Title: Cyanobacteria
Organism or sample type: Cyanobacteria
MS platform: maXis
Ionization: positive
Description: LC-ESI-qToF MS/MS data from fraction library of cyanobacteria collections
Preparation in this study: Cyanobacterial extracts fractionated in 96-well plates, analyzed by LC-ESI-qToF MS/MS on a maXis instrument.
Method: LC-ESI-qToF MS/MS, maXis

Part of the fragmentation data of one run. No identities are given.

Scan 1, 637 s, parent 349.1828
349.183:100%
347.160:10%
142.089:7%
258.986:6%
119.072:6%
135.084:6%
294.273:6%
305.155:6%
347.234:6%
160.128:5%
282.970:5%
265.238:5%
281.930:5%
254.040:5%
347.292:4%

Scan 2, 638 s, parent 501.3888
501.387:100%
226.952:54%
158.969:16%
227.956:16%
441.294:14%
185.889:13%
499.377:12%
499.275:11%
294.937:11%
106.074:10%
388.303:10%
176.994:10%
362.930:10%
184.884:9%
133.086:9%
197.070:9%
430.284:9%
271.202:9%
343.270:9%
399.291:9%
427.280:8%
189.047:8%
498.796:8%
320.865:8%
499.205:8%
198.155:8%
319.153:8%
289.212:7%

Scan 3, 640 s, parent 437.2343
437.234:100%
371.157:16%
184.886:12%
434.230:10%
418.222:10%
418.381:10%
435.283:10%
315.159:10%
133.980:10%
300.970:10%
95.098:10%
135.005:9%
320.865:9%
370.311:9%
157.155:9%
360.362:9%
362.340:9%
300.045:8%
370.269:8%
434.351:8%
198.825:8%
347.296:8%
405.326:8%
101.108:8%
435.479:8%
164.919:8%
173.090:8%
395.302:7%

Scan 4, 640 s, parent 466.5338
466.531:100%
463.345:14%
451.427:11%
243.287:10%
389.135:9%
427.277:9%
463.787:9%
195.100:9%
199.030:9%
464.280:8%
129.987:8%
226.949:8%
428.366:8%
71.040:8%
192.060:8%
209.155:8%
399.200:7%
421.345:7%
379.135:7%
315.162:7%
440.385:7%
149.022:7%
254.255:7%
463.279:7%
223.121:7%
401.936:7%
421.300:7%
285.193:6%

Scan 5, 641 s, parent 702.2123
371.102:100%
445.119:63%
355.070:57%
372.103:39%
223.063:38%
226.950:36%
285.011:35%
446.118:33%
356.068:31%
429.088:27%
373.096:25%
359.027:25%
266.998:24%
430.913:24%
341.016:22%
297.083:21%
225.045:19%
447.118:19%
362.926:16%
357.067:15%
281.054:15%
299.062:14%
283.046:12%
699.473:12%
282.052:12%
149.044:11%
298.083:11%
300.058:11%

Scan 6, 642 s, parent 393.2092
393.209:100%
391.200:12%
227.953:9%
390.196:7%
226.948:7%
349.164:6%
377.704:6%
149.019:6%
368.655:6%
135.116:6%
207.091:6%
236.207:6%
159.112:6%
373.235:6%
260.095:5%
323.100:5%

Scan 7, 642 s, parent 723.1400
723.146:100%
721.522:25%
226.952:15%
685.452:11%
721.457:11%
441.295:10%
508.585:9%
603.733:9%
301.200:9%
272.695:9%
129.987:9%
207.168:9%
338.242:9%
227.140:8%
247.132:8%
305.174:8%
349.012:8%
707.618:8%
185.093:8%
252.874:8%
374.389:8%
261.177:8%
201.172:8%
211.006:8%
291.236:8%
630.383:8%
371.166:8%
411.096:8%

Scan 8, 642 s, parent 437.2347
437.234:100%
434.283:20%
435.203:15%
435.288:13%
322.882:9%
234.891:9%
283.003:9%
186.900:9%
260.888:9%
434.347:9%
435.344:9%
144.098:8%
338.868:8%
162.998:8%
107.970:8%
216.151:8%
300.969:8%
303.274:8%
298.872:8%
369.194:8%
119.091:7%
371.159:7%
434.235:7%
109.098:7%
372.298:7%
369.276:7%
252.871:6%
399.332:6%

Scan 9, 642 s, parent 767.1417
767.139:100%
765.154:51%
765.545:30%
226.952:20%
430.911:19%
634.875:18%
566.886:15%
498.891:14%
275.163:13%
208.028:12%
161.938:12%
356.065:12%
371.108:11%
763.192:11%
729.151:11%
158.966:10%
505.382:10%
496.980:10%
295.192:9%
363.933:9%
174.113:9%
219.139:9%
373.103:9%
281.048:9%
362.933:9%
518.945:9%
765.630:9%
265.112:8%

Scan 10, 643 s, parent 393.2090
393.207:100%
391.188:15%
226.954:7%
189.159:6%
245.053:6%
155.146:6%
172.122:6%
235.123:6%
205.194:6%
391.281:6%
307.080:5%
189.085:5%
390.263:5%
167.032:5%
326.050:5%
158.964:5%
333.163:5%
391.250:5%
306.895:4%
324.045:4%
304.113:4%
353.128:4%

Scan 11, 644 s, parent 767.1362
767.134:100%
226.951:47%
765.155:33%
765.541:13%
362.930:11%
765.490:10%
430.912:10%
505.102:10%
108.077:9%
441.289:9%
355.067:8%
581.104:8%
763.186:8%
765.469:8%
281.044:8%
763.522:8%
173.080:8%
294.194:7%
634.884:7%
741.779:7%
179.001:7%
690.875:6%
158.965:6%
193.115:6%
301.063:6%
263.126:6%
289.151:6%
515.342:6%

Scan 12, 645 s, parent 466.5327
466.532:100%
463.295:29%
464.271:18%
275.161:16%
463.347:15%
389.319:13%
447.407:13%
192.066:13%
393.378:12%
197.973:12%
429.348:12%
414.661:12%
464.156:11%
429.178:11%
109.137:10%
127.149:10%
154.065:10%
427.274:10%
265.981:10%
272.153:10%
410.035:10%
451.355:10%
142.129:10%
383.164:10%
111.043:9%
464.310:9%
408.256:9%
141.123:9%

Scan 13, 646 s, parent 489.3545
489.354:100%
487.319:16%
208.939:12%
361.167:12%
395.337:12%
486.360:12%
487.413:12%
427.260:11%
352.160:10%
469.362:10%
487.216:10%
471.351:9%
449.332:9%
292.102:8%
361.141:8%
421.276:8%
486.795:8%
150.070:8%
174.907:8%
353.172:8%
415.314:8%
487.495:8%
184.886:8%
354.805:8%
453.789:8%
487.365:8%
138.079:7%
277.221:7%

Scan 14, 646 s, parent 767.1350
767.138:100%
430.913:34%
226.952:21%
634.862:19%
158.961:17%
765.545:14%
353.161:12%
765.489:12%
299.095:12%
763.131:12%
498.895:12%
271.103:11%
243.943:11%
765.155:11%
441.287:10%
430.990:10%
529.340:10%
756.243:10%
266.994:9%
511.425:9%
217.108:9%
566.874:9%
402.208:9%
203.098:9%
451.106:9%
430.089:9%
198.974:9%
269.001:9%

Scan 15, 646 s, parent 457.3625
457.362:100%
455.307:17%
455.271:13%
123.118:10%
232.094:9%
184.900:9%
250.172:9%
317.122:9%
455.397:8%
175.022:8%
443.313:8%
393.210:8%
414.268:8%
320.854:7%
363.007:7%
205.091:7%
254.982:7%
231.097:7%
252.105:7%
418.397:7%
321.232:7%
243.942:6%
454.268:6%
455.228:5%
413.265:5%

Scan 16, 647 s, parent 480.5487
480.550:100%
441.297:55%
442.299:16%
477.308:7%
447.673:4%
149.022:3%
271.320:3%
478.346:3%
256.306:3%
257.269:3%
315.163:3%
436.423:3%
326.151:3%
365.328:3%
441.000:3%
331.263:3%
339.110:3%
443.293:3%
263.204:3%
407.204:3%
376.282:3%
465.341:3%
348.262:2%
334.007:2%
345.908:2%
437.192:2%
259.159:2%
345.235:2%

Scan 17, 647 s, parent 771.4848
771.487:100%
226.951:62%
769.144:48%
498.904:46%
768.134:40%
158.965:27%
566.885:27%
634.867:27%
362.932:20%
430.911:14%
213.128:14%
362.981:13%
289.998:13%
685.552:13%
769.503:13%
186.990:12%
733.340:12%
401.929:12%
429.080:12%
767.138:12%
119.017:12%
174.907:12%
309.222:11%
482.214:11%
635.711:11%
210.960:11%
459.283:11%
278.140:11%

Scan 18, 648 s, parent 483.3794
483.381:100%
480.550:43%
441.298:42%
481.553:37%
481.264:21%
442.300:14%
481.327:5%
443.308:3%
480.279:2%
254.158:2%
465.337:2%
395.232:1%
481.810:1%
480.717:1%
384.928:1%
226.958:1%
289.075:1%
349.176:1%

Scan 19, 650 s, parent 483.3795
483.379:100%
480.550:76%
441.297:65%
481.555:61%
481.263:29%
442.301:26%
443.302:5%
232.167:3%
481.324:3%
443.800:3%
481.367:3%
247.173:3%
443.349:3%
228.230:3%
243.129:3%
407.072:3%
165.093:2%
221.079:2%
384.213:2%

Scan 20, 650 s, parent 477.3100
477.313:100%
475.107:38%
270.976:30%
475.344:27%
105.072:25%
172.118:21%
441.288:21%
441.322:21%
474.817:21%
122.091:21%
436.324:21%
143.083:20%
443.238:19%
236.198:19%
196.998:19%
204.090:18%
299.061:18%
457.391:17%
211.111:16%
217.158:16%
243.940:16%
228.218:16%
337.161:16%
475.273:16%
270.308:15%
459.274:15%
475.214:15%
264.157:15%

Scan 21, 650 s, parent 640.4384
640.438:100%
638.599:21%
637.475:15%
569.321:14%
505.367:14%
226.945:13%
638.491:13%
311.288:12%
209.129:11%
577.391:11%
638.686:11%
337.237:11%
153.081:11%
283.264:11%
121.091:10%
362.921:10%
444.320:10%
337.269:10%
473.918:10%
185.126:9%
310.276:9%
356.235:9%
437.185:9%
487.318:9%
520.565:9%
178.055:9%
225.109:9%
317.215:9%

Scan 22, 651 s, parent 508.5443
508.545:100%
441.302:27%
442.302:17%
506.572:9%
284.293:5%
256.265:5%
505.397:5%
257.271:5%
471.107:5%
226.953:5%
505.355:4%
116.109:3%
298.889:3%
460.221:3%
144.079:3%
405.352:3%
442.874:3%
506.378:3%
371.172:3%
506.121:3%
430.103:3%
207.169:3%
423.829:3%
177.116:3%
216.930:3%
366.340:3%
126.007:3%
298.312:3%

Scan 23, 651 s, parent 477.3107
477.314:100%
441.294:20%
474.354:18%
475.345:18%
435.329:17%
254.081:16%
310.283:15%
433.340:14%
135.003:14%
474.107:14%
105.068:14%
203.959:13%
310.247:13%
306.251:12%
256.300:12%
378.234:12%
436.985:12%
460.273:12%
474.412:12%
474.442:12%
232.892:11%
237.166:11%
398.228:11%
231.128:11%
413.221:11%
256.080:11%
283.271:11%
290.042:11%

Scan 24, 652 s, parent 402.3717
402.372:100%
268.965:16%
283.258:13%
358.292:12%
399.309:12%
171.130:11%
400.120:11%
265.963:10%
288.925:10%
399.271:10%
400.226:10%
122.104:10%
263.201:9%
103.055:9%
105.068:9%
199.089:9%
331.252:9%
259.149:8%
312.291:8%
331.303:8%
400.334:8%
337.141:8%
235.093:8%
299.168:8%
317.081:8%
284.256:7%
362.068:7%
400.168:7%

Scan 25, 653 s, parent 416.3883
416.387:100%
149.024:16%
388.391:14%
293.172:11%
235.193:8%
402.308:8%
287.142:7%
346.345:7%
161.099:7%
373.158:7%
173.135:7%
219.136:7%
414.168:7%
414.303:7%
218.156:7%
276.179:7%
67.909:6%
234.224:6%
291.155:6%
111.127:6%
276.235:6%
157.105:6%
272.159:6%
127.151:6%
149.065:6%
290.293:6%
350.180:5%
349.184:5%

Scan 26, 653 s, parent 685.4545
683.434:100%
685.449:60%
373.197:13%
681.461:11%
666.502:11%
271.077:9%
214.148:9%
501.350:8%
548.263:8%
559.368:8%
429.187:8%
193.135:8%
656.426:8%
277.132:8%
506.313:8%
549.004:8%
312.296:7%
313.265:7%
510.570:7%
226.953:7%
252.871:7%
260.156:7%
643.531:7%
419.290:7%
205.154:7%
225.070:7%
253.102:7%
257.164:7%

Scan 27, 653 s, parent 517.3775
477.310:100%
517.375:89%
515.373:44%
327.233:40%
514.806:24%
226.951:21%
478.307:20%
379.919:19%
474.335:19%
347.337:18%
193.146:16%
171.073:16%
442.298:16%
457.110:15%
288.158:15%
328.236:14%
109.110:14%
477.367:14%
369.210:13%
273.139:13%
335.291:13%
197.003:12%
304.099:12%
337.155:12%
514.528:12%
183.068:12%
288.046:12%
461.032:12%

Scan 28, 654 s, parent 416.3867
416.387:100%
149.024:19%
388.393:11%
389.394:8%
127.145:5%
108.043:5%
414.340:4%
414.294:4%
318.318:4%
349.176:3%
248.201:3%
349.945:3%
287.096:3%
176.043:3%
150.022:3%
262.215:3%
276.285:3%
175.115:3%
234.231:3%
291.284:3%
78.960:3%
281.004:3%
233.107:3%
357.280:3%
392.900:3%
177.111:3%
293.127:3%
304.255:3%

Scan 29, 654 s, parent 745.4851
361.197:100%
745.485:86%
362.205:29%
742.566:26%
743.454:18%
275.162:15%
743.507:15%
363.206:15%
431.276:14%
743.379:13%
727.459:12%
349.200:11%
441.291:11%
627.070:11%
184.887:11%
437.300:10%
511.456:10%
226.949:10%
479.262:10%
741.472:10%
474.923:10%
165.093:9%
263.117:9%
302.993:9%
657.420:9%
205.128:9%
284.904:9%
351.197:9%

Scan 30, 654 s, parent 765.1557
765.151:100%
763.512:27%
371.101:24%
355.065:23%
223.065:20%
634.865:20%
343.016:19%
373.099:17%
226.957:16%
505.082:16%
762.459:15%
372.098:15%
581.097:14%
224.064:13%
430.918:13%
763.464:12%
376.108:11%
321.239:11%
374.102:11%
433.066:11%
762.230:11%
177.113:11%
301.077:11%
761.450:11%
763.189:11%
375.082:10%
491.329:10%
272.189:10%
